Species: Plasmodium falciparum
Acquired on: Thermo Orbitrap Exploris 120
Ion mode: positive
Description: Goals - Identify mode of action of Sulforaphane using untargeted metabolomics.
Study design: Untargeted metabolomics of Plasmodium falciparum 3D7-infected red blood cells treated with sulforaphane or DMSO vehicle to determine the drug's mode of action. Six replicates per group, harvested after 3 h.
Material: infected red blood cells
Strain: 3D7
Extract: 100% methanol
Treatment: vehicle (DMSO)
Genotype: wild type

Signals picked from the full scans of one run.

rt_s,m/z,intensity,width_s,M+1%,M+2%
378,788.617,4.0e7,46,-,-
378,762.601,1.0e7,36,-,-
378,758.570,6.9e6,55,-,-
378,790.623,4.8e6,45,-,-
378,774.601,3.4e6,50,-,-
378,84.510,2.7e6,53,-,-
379,784.586,2.6e6,64,53,-
380,130.159,7.0e6,26,-,-
386,170.081,1.6e7,11,9,-
387,269.161,3.5e6,19,-,-
392,188.071,5.2e6,4,-,-
395,75.502,3.7e6,11,-,-
396,118.086,3.1e6,32,-,-
400,247.144,1.5e8,13,14,1
400,188.071,1.8e7,12,14,-
400,75.502,3.6e6,19,-,-
408,130.159,2.4e6,15,-,-
417,118.086,2.8e6,47,-,-
420,215.139,6.1e6,10,11,-
424,90.091,2.4e6,32,-,-
425,302.150,9.7e6,24,-,-
425,215.139,7.5e6,14,-,-
425,75.502,3.4e6,16,-,-
426,343.161,2.8e6,16,18,-
432,414.235,9.5e6,16,18,3
436,90.091,2.6e6,16,-,-
438,218.139,6.6e6,14,12,-
441,374.237,6.5e6,38,11,-
444,75.502,3.8e6,7,-,-
445,373.233,3.4e7,41,-,-
445,241.155,1.1e7,15,10,-
450,343.198,9.9e6,18,16,-
452,229.155,6.9e6,15,-,-
454,349.265,3.3e6,36,-,-
455,90.091,2.6e6,17,5,-
463,655.297,6.9e6,16,-,-
464,417.198,2.6e7,15,17,3
465,212.095,7.1e7,99,-,-
471,166.086,2.0e7,12,11,-
471,404.185,1.4e7,12,15,4
